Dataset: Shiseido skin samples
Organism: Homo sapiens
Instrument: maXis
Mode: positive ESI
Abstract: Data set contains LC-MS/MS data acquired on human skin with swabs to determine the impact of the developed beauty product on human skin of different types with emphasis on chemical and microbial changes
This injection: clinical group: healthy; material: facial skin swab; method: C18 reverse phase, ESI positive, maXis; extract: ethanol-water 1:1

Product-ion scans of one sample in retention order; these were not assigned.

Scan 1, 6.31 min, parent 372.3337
154.941; 24%
215.144; 18%
247.066; 18%
259.089; 17%
283.263; 100%
284.267; 55%
307.036; 19%
312.668; 17%
332.865; 17%
335.189; 18%

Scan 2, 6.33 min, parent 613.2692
202.144; 44%
251.079; 48%
305.249; 47%
343.354; 58%
364.346; 53%
368.146; 46%
375.235; 59%
445.349; 51%
489.307; 90%
533.335; 100%

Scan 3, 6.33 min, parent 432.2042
156.042; 37%
187.114; 26%
219.020; 28%
236.992; 24%
263.081; 37%
274.081; 32%
360.194; 26%
381.729; 24%
416.216; 100%
430.322; 97%

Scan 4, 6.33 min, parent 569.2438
89.057; 47%
89.079; 23%
310.905; 25%
406.953; 21%
432.222; 26%
436.332; 27%
489.308; 57%
543.957; 24%
567.225; 100%
567.377; 39%

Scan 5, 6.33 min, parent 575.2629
238.130; 46%
267.156; 41%
309.284; 35%
329.896; 37%
365.147; 34%
399.260; 42%
402.973; 41%
413.274; 40%
495.395; 61%
573.344; 100%

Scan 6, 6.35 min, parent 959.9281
133.085; 49%
146.092; 57%
177.114; 56%
184.048; 49%
293.082; 48%
554.211; 48%
808.766; 51%
821.743; 59%
955.557; 53%
955.595; 100%

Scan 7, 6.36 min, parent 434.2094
290.146; 13%
297.092; 13%
297.297; 15%
338.897; 20%
351.014; 13%
391.259; 12%
401.347; 16%
416.214; 100%
417.215; 21%
425.220; 12%

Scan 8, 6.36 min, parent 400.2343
149.095; 47%
162.024; 93%
309.278; 100%
312.876; 39%
316.184; 51%
342.198; 40%
361.205; 55%
363.249; 57%
390.695; 42%
398.229; 62%

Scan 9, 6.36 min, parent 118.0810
91.502; 85%
106.536; 100%

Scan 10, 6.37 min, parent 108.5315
79.015; 18%
87.003; 100%
90.946; 50%
97.025; 29%

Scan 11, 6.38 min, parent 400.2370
137.135; 38%
162.018; 100%
181.081; 39%
293.118; 47%
309.282; 47%
316.178; 44%
336.888; 43%
363.308; 100%
381.308; 45%
398.366; 45%

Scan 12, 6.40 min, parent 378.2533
101.938; 7%
140.037; 100%
171.036; 9%
216.257; 9%
314.852; 7%
331.868; 12%
342.205; 7%
359.865; 10%
360.924; 9%
363.304; 15%

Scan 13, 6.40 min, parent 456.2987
81.026; 40%
117.092; 35%
175.133; 100%
203.097; 37%
255.151; 35%
291.222; 39%
292.894; 31%
331.204; 54%
357.231; 37%
390.249; 36%

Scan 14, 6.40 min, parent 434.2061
183.080; 34%
251.083; 19%
255.232; 29%
269.185; 29%
292.071; 21%
293.138; 100%
313.912; 30%
350.866; 22%
368.881; 21%
416.211; 44%

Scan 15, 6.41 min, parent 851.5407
131.071; 89%
238.170; 70%
289.107; 62%
307.174; 66%
486.791; 66%
516.259; 92%
667.126; 72%
736.444; 85%
807.994; 82%
849.477; 100%

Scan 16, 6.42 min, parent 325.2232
85.097; 50%
123.079; 78%
181.055; 77%
219.122; 32%
253.877; 54%
265.258; 51%
275.933; 50%
312.193; 48%
315.147; 31%
323.254; 100%

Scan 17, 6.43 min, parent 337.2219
137.130; 85%
163.013; 17%
265.020; 100%
267.815; 22%
309.910; 79%
331.193; 16%

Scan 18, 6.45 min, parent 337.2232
147.116; 91%
201.103; 96%
217.065; 66%
227.052; 64%
243.062; 100%
329.878; 100%

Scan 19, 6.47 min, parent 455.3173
89.056; 40%
117.090; 37%
195.044; 39%
233.191; 36%
259.161; 34%
305.844; 40%
359.250; 35%
435.418; 39%
439.204; 100%
453.288; 53%

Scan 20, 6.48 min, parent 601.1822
131.076; 60%
151.116; 56%
233.082; 65%
319.123; 52%
351.147; 53%
381.103; 87%
435.897; 53%
500.076; 59%
582.834; 56%
599.378; 100%

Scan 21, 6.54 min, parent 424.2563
89.062; 44%
133.085; 100%
166.088; 46%
239.155; 43%
333.189; 37%
333.205; 40%
403.410; 34%
403.748; 34%
422.260; 36%
422.292; 41%

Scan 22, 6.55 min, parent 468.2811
97.098; 15%
107.062; 14%
198.048; 17%
247.085; 14%
283.173; 100%
283.211; 14%
284.180; 33%
307.233; 18%
451.355; 33%
465.803; 14%

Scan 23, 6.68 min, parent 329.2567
96.089; 15%
97.107; 16%
103.039; 38%
121.099; 76%
124.119; 14%
219.210; 81%
237.223; 100%
238.227; 16%
255.234; 35%
311.254; 69%

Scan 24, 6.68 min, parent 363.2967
177.112; 50%
195.122; 100%
251.076; 27%
281.239; 21%
314.840; 20%
323.205; 22%
332.047; 19%
342.746; 24%
344.807; 23%
348.325; 24%

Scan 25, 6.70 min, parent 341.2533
125.095; 68%
137.128; 63%
170.993; 71%
197.058; 69%
280.954; 60%
291.916; 55%
304.004; 100%
318.920; 59%
328.191; 88%
339.252; 73%

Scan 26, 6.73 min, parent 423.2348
180.989; 100%
198.999; 29%
211.064; 12%
239.147; 14%
293.121; 13%
311.121; 19%
312.124; 11%
349.180; 11%
367.193; 20%
383.036; 11%

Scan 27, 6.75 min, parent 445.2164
179.065; 25%
259.035; 23%
301.171; 16%
315.097; 22%
316.109; 15%
331.173; 16%
363.754; 20%
371.157; 14%
389.164; 49%
443.336; 100%

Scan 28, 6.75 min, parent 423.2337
162.982; 68%
180.985; 100%
198.990; 41%
217.167; 41%
237.046; 57%
255.067; 41%
281.143; 73%
311.128; 75%
311.177; 42%
385.218; 50%

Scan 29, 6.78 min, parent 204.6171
121.106; 21%
156.095; 18%
167.021; 100%
193.112; 19%

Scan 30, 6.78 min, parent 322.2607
147.040; 74%
149.109; 76%
151.113; 81%
174.972; 80%
178.890; 70%
225.922; 79%
254.874; 90%
258.872; 100%
303.304; 67%
304.959; 68%

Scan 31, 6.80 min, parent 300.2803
97.063; 74%
99.080; 100%
163.057; 72%
173.141; 80%
228.998; 65%
263.257; 84%
276.933; 72%
277.112; 79%
281.898; 83%
285.020; 86%

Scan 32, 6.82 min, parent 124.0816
123.092; 22%
123.113; 14%
124.040; 18%
124.086; 100%

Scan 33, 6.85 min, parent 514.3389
81.029; 50%
117.090; 57%
233.172; 96%
313.198; 52%
331.217; 52%
371.244; 55%
389.254; 56%
390.254; 84%
447.296; 100%
505.334; 94%

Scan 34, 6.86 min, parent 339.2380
107.087; 62%
235.202; 49%
300.917; 44%
309.169; 47%
313.234; 55%
315.144; 63%
326.052; 46%
333.200; 42%
337.104; 100%
337.198; 64%

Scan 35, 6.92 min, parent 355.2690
107.085; 47%
123.113; 53%
263.242; 100%
321.652; 58%
326.902; 45%
327.176; 54%
329.095; 44%
331.313; 48%
337.272; 79%
353.036; 60%

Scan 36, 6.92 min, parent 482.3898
134.089; 26%
159.114; 23%
263.090; 24%
283.175; 100%
338.206; 24%
365.301; 41%
397.270; 25%
465.221; 90%
465.374; 33%
469.671; 23%

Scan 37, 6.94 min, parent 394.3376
177.109; 16%
195.119; 100%
196.124; 27%
257.072; 21%
272.888; 17%
308.888; 20%
350.851; 18%
361.216; 17%
377.325; 22%
392.397; 28%

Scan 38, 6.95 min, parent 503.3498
117.089; 34%
121.098; 29%
175.134; 27%
255.180; 30%
255.232; 28%
289.149; 25%
311.293; 29%
338.887; 37%
475.803; 29%
501.376; 100%

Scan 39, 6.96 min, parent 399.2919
85.101; 79%
87.044; 61%
301.017; 85%
303.185; 76%
314.848; 61%
338.222; 57%
351.059; 75%
378.000; 100%
380.348; 85%
385.135; 58%

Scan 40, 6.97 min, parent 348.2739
136.120; 42%
151.098; 74%
167.023; 37%
201.145; 44%
257.105; 52%
293.125; 66%
303.183; 100%
328.258; 45%
328.833; 45%
346.203; 42%

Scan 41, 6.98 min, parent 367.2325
172.985; 20%
186.938; 22%
319.153; 21%
324.323; 32%
326.207; 26%
339.171; 35%
342.175; 21%
343.171; 21%
344.171; 25%
365.265; 100%

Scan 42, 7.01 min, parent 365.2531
151.089; 79%
226.961; 57%
285.828; 58%
305.241; 46%
331.218; 100%
333.303; 51%
339.162; 75%
348.169; 60%
349.200; 74%
363.231; 82%

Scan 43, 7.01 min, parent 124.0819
123.052; 15%
123.399; 3%
124.036; 20%
124.085; 100%

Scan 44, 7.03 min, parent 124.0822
124.040; 23%
124.089; 100%

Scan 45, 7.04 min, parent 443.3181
115.039; 68%
121.103; 63%
201.165; 52%
231.180; 57%
331.786; 71%
381.180; 60%
424.251; 61%
427.330; 59%
441.232; 60%
441.333; 100%

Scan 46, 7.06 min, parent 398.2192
149.024; 78%
203.107; 20%
240.070; 24%
240.102; 100%
252.067; 26%
267.091; 19%
268.096; 36%
315.148; 20%
369.199; 26%
374.852; 19%

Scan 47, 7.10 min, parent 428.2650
162.018; 100%
164.011; 7%
180.034; 6%
215.187; 6%
250.191; 6%
324.324; 9%
326.203; 4%
332.161; 6%
339.216; 6%
362.670; 5%

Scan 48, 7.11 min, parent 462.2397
99.118; 8%
177.110; 5%
286.994; 5%
307.700; 5%
444.149; 6%
444.247; 100%
444.489; 8%
445.241; 11%
446.256; 15%
459.318; 5%

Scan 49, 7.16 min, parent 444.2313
89.059; 73%
133.091; 90%
147.063; 63%
175.091; 100%
305.157; 79%
325.243; 58%
332.243; 78%
336.194; 69%
353.254; 68%
365.836; 93%

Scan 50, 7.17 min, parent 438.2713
89.058; 61%
113.131; 73%
136.120; 70%
166.092; 70%
261.128; 69%
281.069; 65%
349.186; 100%
419.308; 67%
429.277; 71%
435.784; 68%

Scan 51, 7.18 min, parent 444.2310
127.106; 62%
207.081; 100%
220.176; 73%
297.277; 58%
307.265; 66%
309.134; 91%
330.282; 89%
331.214; 69%
386.306; 60%
441.254; 61%

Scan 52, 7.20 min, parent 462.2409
151.151; 8%
163.075; 8%
197.121; 9%
211.242; 8%
246.012; 8%
311.190; 8%
444.245; 100%
445.243; 30%
446.244; 9%
460.229; 8%

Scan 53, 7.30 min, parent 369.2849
109.098; 98%
172.167; 28%
241.196; 56%
243.098; 35%
316.897; 34%
324.309; 91%
325.275; 98%
337.171; 62%
352.171; 33%
367.268; 100%

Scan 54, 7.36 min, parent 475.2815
251.046; 100%
252.051; 14%
253.047; 9%
307.110; 66%
309.124; 12%
363.169; 99%
364.184; 17%
419.233; 73%
420.236; 32%
473.334; 10%

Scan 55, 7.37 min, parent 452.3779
133.082; 13%
177.112; 18%
207.122; 17%
239.152; 33%
240.179; 15%
331.223; 13%
359.879; 18%
435.368; 64%
436.371; 21%
450.262; 100%

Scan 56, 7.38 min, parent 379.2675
174.027; 95%
219.064; 63%
239.075; 67%
243.030; 83%
309.212; 68%
326.813; 100%
338.196; 79%
351.123; 69%
356.120; 72%
377.326; 98%

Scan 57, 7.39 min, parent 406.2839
125.129; 4%
133.087; 8%
133.108; 6%
140.035; 100%
142.031; 4%
195.116; 6%
284.250; 6%
306.808; 5%
347.256; 5%
391.346; 8%

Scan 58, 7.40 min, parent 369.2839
80.946; 6%
95.077; 5%
159.121; 7%
173.084; 5%
259.017; 8%
327.776; 9%
349.129; 7%
350.235; 5%
359.784; 4%
367.284; 100%

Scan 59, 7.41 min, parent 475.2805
201.114; 16%
251.045; 51%
307.111; 93%
309.283; 16%
311.293; 31%
363.171; 100%
364.172; 35%
419.236; 74%
420.238; 23%
442.099; 14%

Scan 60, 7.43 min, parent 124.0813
123.095; 13%
123.986; 9%
124.087; 100%
124.134; 26%
124.160; 7%
